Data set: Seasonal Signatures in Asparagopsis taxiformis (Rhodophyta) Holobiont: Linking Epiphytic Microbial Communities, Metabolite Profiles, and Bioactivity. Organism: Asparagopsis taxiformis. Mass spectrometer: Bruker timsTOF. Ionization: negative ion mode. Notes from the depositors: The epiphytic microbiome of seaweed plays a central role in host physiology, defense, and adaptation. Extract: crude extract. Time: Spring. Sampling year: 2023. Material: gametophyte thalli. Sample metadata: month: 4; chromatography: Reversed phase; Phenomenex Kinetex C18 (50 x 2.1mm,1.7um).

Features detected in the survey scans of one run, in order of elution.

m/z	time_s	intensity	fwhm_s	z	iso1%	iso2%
789.5275	644	1.4e3	19	-	-	-
126.9224	644	1.1e3	27	-	-	-
815.5891	645	3.0e3	30	-	-	-
799.5581	645	2.9e3	40	1	51	-
731.4380	645	2.8e3	45	1	65	57
755.5297	645	2.8e3	61	1	54	-
737.4717	645	2.6e3	54	1	55	-
719.5508	645	2.5e3	37	1	67	-
367.1632	645	2.4e3	82	-	-	-
1029.7293	645	2.3e3	9	-	-	-
633.2886	645	2.1e3	49	-	-	-
719.4882	645	2.1e3	19	-	-	-
658.3377	645	1.8e3	33	-	-	-
719.5934	645	1.7e3	15	-	-	-
174.0776	645	1.7e3	41	-	-	-
124.9917	645	1.6e3	40	-	-	-
591.4314	645	1.5e3	40	-	-	-
680.4790	645	1.4e3	15	-	-	-
103.0039	645	1.4e3	30	-	-	-
555.3109	647	3.0e3	42	-	-	-
718.6000	647	3.0e3	40	1	57	-
545.4590	647	1.9e3	44	-	-	-
517.2838	647	1.9e3	57	-	-	-
601.3560	647	1.7e3	48	-	-	-
352.2868	647	1.7e3	9	-	-	-
660.2906	647	1.6e3	9	-	-	-
705.4753	647	1.6e3	18	-	-	-
599.3700	647	1.5e3	39	-	-	-
612.3858	647	1.5e3	40	-	-	-
605.4477	647	1.5e3	32	-	-	-
671.3513	647	1.5e3	30	-	-	-
827.5095	647	1.4e3	15	-	-	-
666.3060	647	1.3e3	9	-	-	-
719.1274	647	1.2e3	8	-	-	-
357.3204	649	3.1e3	47	-	-	-
539.3277	649	2.7e3	70	-	-	-
585.3612	649	2.7e3	67	-	-	-
937.4077	649	2.7e3	13	-	-	-
843.4837	649	2.4e3	48	-	-	-
1077.7300	649	2.0e3	7	-	-	-
174.8414	649	1.9e3	71	-	-	-
749.5390	649	1.8e3	31	-	-	-
640.5248	649	1.7e3	37	-	-	-
725.4562	649	1.5e3	28	-	-	-
580.3058	649	1.4e3	7	-	-	-
753.5496	649	1.4e3	29	-	-	-
659.3360	649	1.3e3	11	-	-	-
311.1701	649	1.2e3	39	-	-	-
469.2875	649	1.2e3	8	-	-	-
443.1426	651	2.6e3	67	-	-	-
679.4509	651	2.4e3	54	-	-	-
196.8432	651	2.0e3	33	-	-	-
791.5394	651	1.8e3	26	-	-	-
816.5931	651	1.8e3	24	-	-	-
837.5381	651	1.7e3	22	-	-	-
909.3942	651	1.6e3	7	-	-	-
596.3793	651	1.5e3	32	-	-	-
531.3746	651	1.4e3	38	-	-	-
325.1852	651	1.3e3	26	-	-	-
730.6290	653	2.7e3	48	-	-	-
732.3319	653	2.6e3	24	-	-	-
121.0298	653	2.4e3	51	-	-	-
746.3480	653	2.1e3	25	-	-	-
579.2728	653	1.7e3	11	-	-	-
755.4271	653	1.7e3	35	-	-	-
757.5284	653	1.6e3	26	-	-	-
671.2977	653	1.5e3	25	-	-	-
741.6471	653	1.1e3	20	-	-	-
788.6740	655	2.8e3	65	-	-	-
681.6244	655	2.6e3	44	-	-	-
813.5741	655	2.4e3	37	-	-	-
253.0939	655	1.9e3	64	-	-	-
669.6062	655	1.6e3	40	-	-	-
477.3881	655	1.6e3	45	-	-	-
773.6350	655	1.6e3	32	1	76	-
846.6400	655	1.5e3	36	-	-	-
502.4192	655	1.4e3	40	-	-	-
735.5286	657	2.7e3	59	1	65	-
827.5853	657	2.1e3	34	-	-	-
665.4908	657	1.9e3	73	-	-	-
199.1708	657	1.9e3	78	-	-	-
725.4464	657	1.8e3	8	-	-	-
418.3439	657	1.7e3	44	-	-	-
696.6158	657	1.7e3	31	-	-	-
645.5144	657	1.3e3	25	-	-	-
760.6219	658	2.9e3	52	1	47	-
797.5556	658	2.5e3	34	1	53	-
121.0298	658	2.4e3	51	-	-	-
740.6416	658	2.4e3	50	-	-	-
365.2191	658	2.0e3	44	-	-	-
171.1030	658	1.6e3	65	-	-	-
486.2745	658	1.2e3	15	-	-	-
717.6040	660	2.9e3	63	-	-	-
288.7793	660	2.8e3	35	-	-	-
615.3632	660	2.0e3	75	-	-	-
363.1857	660	1.7e3	90	-	-	-
343.2684	660	1.6e3	57	-	-	-
196.9110	660	1.6e3	22	-	-	-
487.2695	660	1.6e3	16	-	-	-
171.1395	660	1.4e3	54	-	-	-
598.3716	661	2.8e3	75	-	-	-
611.3849	661	2.4e3	70	-	-	-
383.1758	661	2.1e3	80	-	-	-
455.2727	661	1.9e3	58	-	-	-
311.1182	661	1.9e3	65	-	-	-
117.9290	661	1.8e3	46	-	-	-
703.5447	661	1.6e3	37	-	-	-
549.4236	661	1.4e3	15	-	-	-
814.5779	661	1.3e3	24	-	-	-
614.3337	661	1.2e3	10	-	-	-
569.2852	661	1.1e3	17	-	-	-
299.0454	663	2.8e3	75	-	-	-
170.8454	663	1.9e3	57	-	-	-
294.1801	663	1.5e3	21	-	-	-
554.3647	663	1.4e3	28	-	-	-
187.8773	663	1.1e3	23	-	-	-
561.4404	664	2.5e3	66	-	-	-
845.6378	664	2.2e3	52	-	-	-
277.1827	664	1.5e3	22	-	-	-
332.2936	664	1.5e3	10	-	-	-
526.3135	664	1.4e3	63	-	-	-
237.0993	664	1.3e3	55	-	-	-
480.3078	664	1.1e3	11	-	-	-
841.6606	664	1.1e3	10	-	-	-
141.0173	666	2.8e3	46	-	-	-
765.5577	666	2.3e3	43	1	55	-
510.2643	666	2.2e3	124	-	-	-
779.5154	666	1.7e3	23	-	-	-
876.6344	666	1.7e3	20	-	-	-
871.4590	666	1.5e3	13	-	-	-
742.6209	666	1.2e3	14	-	-	-
556.3033	667	2.8e3	10	-	-	-
680.3198	667	2.7e3	10	-	-	-
405.0374	667	2.5e3	9	-	-	-
456.2717	667	2.1e3	7	-	-	-
666.3049	667	1.9e3	11	-	-	-
582.3602	667	1.8e3	73	-	-	-
536.2960	667	1.8e3	7	-	-	-
873.4576	667	1.5e3	16	-	-	-
901.6816	667	1.3e3	10	-	-	-
130.9445	667	1.3e3	18	-	-	-
452.0186	669	2.7e3	9	-	-	-
305.0041	669	1.6e3	6	-	-	-
820.4976	669	1.3e3	22	-	-	-
855.5488	670	2.3e3	5	-	-	-
580.3042	670	1.5e3	5	-	-	-
688.2691	671	3.1e3	5	-	-	-
359.0157	673	2.7e3	6	-	-	-
674.2897	673	2.2e3	13	-	-	-
1026.5763	673	1.4e3	8	-	-	-
627.5208	673	1.3e3	14	-	-	-
1012.5598	674	2.3e3	13	1	54	-
200.9869	674	1.1e3	11	-	-	-
966.5553	676	1.6e3	8	-	-	-
584.5268	676	1.4e3	9	-	-	-
702.3056	677	2.1e3	5	-	-	-
221.1549	677	1.3e3	25	-	-	-
475.2942	678	2.9e3	5	-	-	-
519.3278	681	1.8e3	6	-	-	-
708.2593	685	1.4e3	5	-	-	-
595.4743	686	2.1e3	18	-	-	-
570.2452	686	1.8e3	12	-	-	-
672.2753	691	1.9e3	12	-	-	-
391.0222	691	1.5e3	8	-	-	-
485.3225	692	2.1e3	5	-	-	-
305.0039	694	1.8e3	8	-	-	-
405.0381	694	1.6e3	10	-	-	-
556.3024	694	1.6e3	11	-	-	-
973.5675	695	2.0e3	7	-	-	-
328.2863	695	1.6e3	6	-	-	-
703.3008	695	1.5e3	9	-	-	-
536.2960	695	1.4e3	9	-	-	-
983.5951	696	2.4e3	8	-	-	-
234.9213	696	2.1e3	18	-	-	-
937.5907	696	1.9e3	8	1	68	-
456.2706	697	1.9e3	12	-	-	-
695.4290	700	2.0e3	23	-	-	-
374.8614	700	1.9e3	10	-	-	-
156.9439	700	1.8e3	11	-	-	-
566.4808	700	1.7e3	8	-	-	-
298.8800	701	1.8e3	7	-	-	-
290.9042	701	1.6e3	12	-	-	-
380.8485	701	1.4e3	5	-	-	-
378.8531	702	2.9e3	8	-	-	-
316.8902	702	2.6e3	12	-	-	-
100.9682	702	2.3e3	12	-	-	-
320.8825	702	2.1e3	4	-	-	-
174.9543	702	1.9e3	16	-	-	-
256.9234	702	1.3e3	5	-	-	-
180.9411	703	3.0e3	14	-	-	-
158.9392	703	2.1e3	12	-	-	-
314.8946	703	1.9e3	15	-	-	-
276.8759	703	1.8e3	13	-	-	-
525.2124	705	1.7e3	7	-	-	-
119.9473	708	2.0e3	13	-	-	-
304.8597	708	1.4e3	6	-	-	-
180.9268	710	2.2e3	20	-	-	-
410.8236	710	1.3e3	9	-	-	-
116.9727	711	2.3e3	25	-	-	-
248.8958	712	1.6e3	17	-	-	-
354.8605	713	2.2e3	20	-	-	-
458.8290	715	2.6e3	53	-	-	-
134.9734	715	2.3e3	74	-	-	-
288.8886	715	1.9e3	16	-	-	-
145.9711	717	2.1e3	22	-	-	-
120.9490	717	2.1e3	17	-	-	-
450.8315	717	1.6e3	26	-	-	-
498.8210	718	1.5e3	14	-	-	-
562.8014	721	2.6e3	39	-	-	-
668.7691	721	1.7e3	28	-	-	-
474.8489	724	2.0e3	47	-	-	-
240.8717	724	1.3e3	10	-	-	-
864.7180	724	1.2e3	12	-	-	-
118.9275	724	1.2e3	14	-	-	-
734.7375	725	1.9e3	27	-	-	-
534.8184	725	1.8e3	34	-	-	-
520.8258	725	1.2e3	28	-	-	-
930.6916	726	3.0e3	25	-	-	-
540.8215	726	2.4e3	39	-	-	-
428.8552	726	1.9e3	38	-	-	-
852.7156	726	1.4e3	12	-	-	-
101.9811	726	1.2e3	10	-	-	-
840.7009	727	2.5e3	33	-	-	-
726.7510	727	2.5e3	25	-	-	-
652.7910	727	2.1e3	24	-	-	-
746.7491	727	2.1e3	20	-	-	-
679.7723	727	1.8e3	24	-	-	-
732.7554	727	1.8e3	25	-	-	-
654.7873	727	1.4e3	23	-	-	-
799.7288	727	1.4e3	7	-	-	-
633.2964	727	1.2e3	12	-	-	-
628.7725	729	3.0e3	35	-	-	-
114.9347	729	2.5e3	43	-	-	-
641.7801	729	2.1e3	31	-	-	-
768.7379	729	1.6e3	23	-	-	-
314.9014	729	1.5e3	14	-	-	-
573.8093	729	1.4e3	15	-	-	-
580.8141	730	2.4e3	40	-	-	-
142.9966	730	2.2e3	95	-	-	-
626.7906	730	2.1e3	26	-	-	-
351.8915	730	1.7e3	23	-	-	-
791.7422	730	1.6e3	14	-	-	-
368.3855	730	1.6e3	20	-	-	-
735.7538	730	1.4e3	12	-	-	-
593.8064	730	1.4e3	11	-	-	-
613.3016	730	1.3e3	11	-	-	-
602.7938	730	1.2e3	10	-	-	-
760.7509	730	1.2e3	4	-	-	-
740.7414	730	1.2e3	7	-	-	-
771.7448	731	2.7e3	24	-	-	-
373.8861	731	2.5e3	37	-	-	-
470.8415	731	2.0e3	47	-	-	-
401.3716	731	1.9e3	27	-	-	-
331.8949	731	1.8e3	24	-	-	-
779.7322	731	1.7e3	18	-	-	-
458.9108	731	1.2e3	9	-	-	-
567.8036	732	2.2e3	25	-	-	-
160.9498	732	2.2e3	47	-	-	-
662.7706	732	2.0e3	32	-	-	-
425.8495	732	1.8e3	40	-	-	-
629.7901	732	1.7e3	31	-	-	-
690.7625	732	1.6e3	23	-	-	-
648.7703	732	1.4e3	20	-	-	-
743.7439	732	1.4e3	15	-	-	-
414.8657	732	1.4e3	12	-	-	-
661.7755	732	1.1e3	16	-	-	-
693.7651	733	2.4e3	23	1	59	-
246.9431	733	2.1e3	51	-	-	-
646.7871	733	1.6e3	33	-	-	-
758.7536	733	1.6e3	26	-	-	-
310.9360	734	3.0e3	49	-	-	-
204.9712	734	2.3e3	122	-	-	-
482.8721	734	2.3e3	35	-	-	-
303.9095	734	1.5e3	24	-	-	-
270.9433	735	2.8e3	49	-	-	-
381.8748	735	2.0e3	41	-	-	-
526.8310	735	1.7e3	21	-	-	-
682.7728	735	1.7e3	19	-	-	-
609.7907	736	1.6e3	21	-	-	-
596.7873	737	1.7e3	37	-	-	-
613.8017	737	1.4e3	19	-	-	-
295.9079	738	1.4e3	26	-	-	-
556.8016	739	1.8e3	51	-	-	-
670.7595	739	1.7e3	36	-	-	-
372.8683	739	1.3e3	12	-	-	-
184.9684	740	1.8e3	35	-	-	-
588.7984	740	1.7e3	24	-	-	-
476.8380	740	1.5e3	23	-	-	-
166.9579	741	2.3e3	60	-	-	-
118.9277	741	1.2e3	8	-	-	-
576.8067	742	1.7e3	27	-	-	-
449.8452	742	1.5e3	16	-	-	-
637.7789	742	1.3e3	25	-	-	-
178.9632	743	1.7e3	42	-	-	-
608.7935	743	1.3e3	18	-	-	-
638.7737	744	1.2e3	9	-	-	-
376.8678	745	1.3e3	22	-	-	-
244.8755	747	1.7e3	39	-	-	-
311.8942	747	1.5e3	16	-	-	-
436.8438	749	2.4e3	45	-	-	-
564.7938	749	1.7e3	54	-	-	-
396.8629	749	1.7e3	26	-	-	-
446.8407	749	1.4e3	22	-	-	-
584.7945	749	1.4e3	32	-	-	-
264.9091	750	2.2e3	83	-	-	-
176.8957	752	1.8e3	53	-	-	-
344.8785	752	1.5e3	34	-	-	-
195.9064	753	2.3e3	74	-	-	-
450.8388	753	1.7e3	30	-	-	-
370.8738	754	2.4e3	87	-	-	-
330.8803	758	1.6e3	56	-	-	-
272.8843	759	2.3e3	74	-	-	-
426.8433	759	1.2e3	20	-	-	-
500.8164	761	1.4e3	34	-	-	-
224.9166	762	2.0e3	73	-	-	-
304.9020	762	1.4e3	20	-	-	-
260.8936	766	1.5e3	9	-	-	-
158.9447	766	1.1e3	14	-	-	-
172.9584	770	1.4e3	5	-	-	-
176.9362	785	1.5e3	24	-	-	-
201.0261	786	1.6e3	36	-	-	-
436.8442	793	1.3e3	12	-	-	-
217.0036	797	2.8e3	49	-	-	-
288.8883	807	2.5e3	64	-	-	-
306.8983	807	1.7e3	41	-	-	-
436.8422	807	1.3e3	11	-	-	-
344.8786	808	2.1e3	31	-	-	-
330.8795	808	1.3e3	13	-	-	-
450.8222	808	1.3e3	11	-	-	-
262.9081	809	1.5e3	34	-	-	-
255.2335	810	1.4e3	12	-	-	-
500.8160	811	2.2e3	61	-	-	-
450.8405	811	1.6e3	23	-	-	-
606.7806	811	1.1e3	5	-	-	-
364.8753	812	2.5e3	32	-	-	-
361.8682	812	1.4e3	12	-	-	-
195.9069	812	1.2e3	10	-	-	-
456.8360	814	2.2e3	43	-	-	-
246.9307	814	2.1e3	65	-	-	-
401.8715	814	1.5e3	6	-	-	-
425.8459	814	1.4e3	6	-	-	-
116.9507	814	1.3e3	6	-	-	-
417.8582	815	2.3e3	35	-	-	-
367.8838	815	2.2e3	29	-	-	-
562.8004	815	1.2e3	6	-	-	-
291.8966	816	2.4e3	31	-	-	-
397.8614	816	2.2e3	18	-	-	-
347.8874	816	2.2e3	33	-	-	-
375.8697	816	1.6e3	9	-	-	-
470.8380	816	1.2e3	8	-	-	-
311.8931	817	2.2e3	37	-	-	-
540.8151	818	1.3e3	7	-	-	-
416.9005	819	1.5e3	31	-	-	-
246.9431	819	1.4e3	32	-	-	-
458.8293	821	1.6e3	16	-	-	-
299.0453	822	2.8e3	14	-	-	-
341.0455	822	1.8e3	5	-	-	-
407.0172	823	2.5e3	8	-	-	-
512.9809	823	1.9e3	6	-	-	-
472.9885	823	1.8e3	6	-	-	-
321.0815	823	1.2e3	6	-	-	-
355.1508	826	2.9e3	5	-	-	-
461.1154	826	2.6e3	5	-	-	-
184.9683	826	1.6e3	17	-	-	-
522.8075	828	1.4e3	29	-	-	-
178.9036	829	1.4e3	4	-	-	-
458.8295	830	1.5e3	11	-	-	-
546.8262	830	1.5e3	25	-	-	-
166.9578	832	2.0e3	53	-	-	-
116.9728	832	1.2e3	10	-	-	-
612.7981	833	2.4e3	30	-	-	-
209.1555	834	3.1e3	4	-	-	-
392.8564	835	1.7e3	30	-	-	-
244.8757	837	2.0e3	49	-	-	-
171.1394	841	1.8e3	5	-	-	-
184.9686	841	1.4e3	7	-	-	-
138.9108	843	1.5e3	31	-	-	-
271.2281	845	1.6e3	5	-	-	-
339.2007	848	2.5e3	5	-	-	-
274.1824	850	1.8e3	4	-	-	-
156.9554	857	1.9e3	46	-	-	-
327.1803	858	1.7e3	25	-	-	-
516.2893	860	2.8e3	32	-	-	-
443.1426	860	1.9e3	36	-	-	-
343.2683	861	1.6e3	20	-	-	-
469.2399	863	2.1e3	43	-	-	-
680.3196	863	1.6e3	12	-	-	-
676.2802	864	2.2e3	33	-	-	-
419.1524	864	2.0e3	19	-	-	-
307.1963	864	1.6e3	32	-	-	-
496.2835	864	1.6e3	6	-	-	-
476.2767	864	1.6e3	22	-	-	-
449.2951	864	1.5e3	23	-	-	-
519.3918	865	2.5e3	27	-	-	-
617.4841	865	1.6e3	17	-	-	-
116.9625	865	1.5e3	8	-	-	-
225.1863	866	2.5e3	4	-	-	-
467.2318	866	2.3e3	33	-	-	-
172.9583	866	2.3e3	37	-	-	-
641.5745	866	1.7e3	30	-	-	-
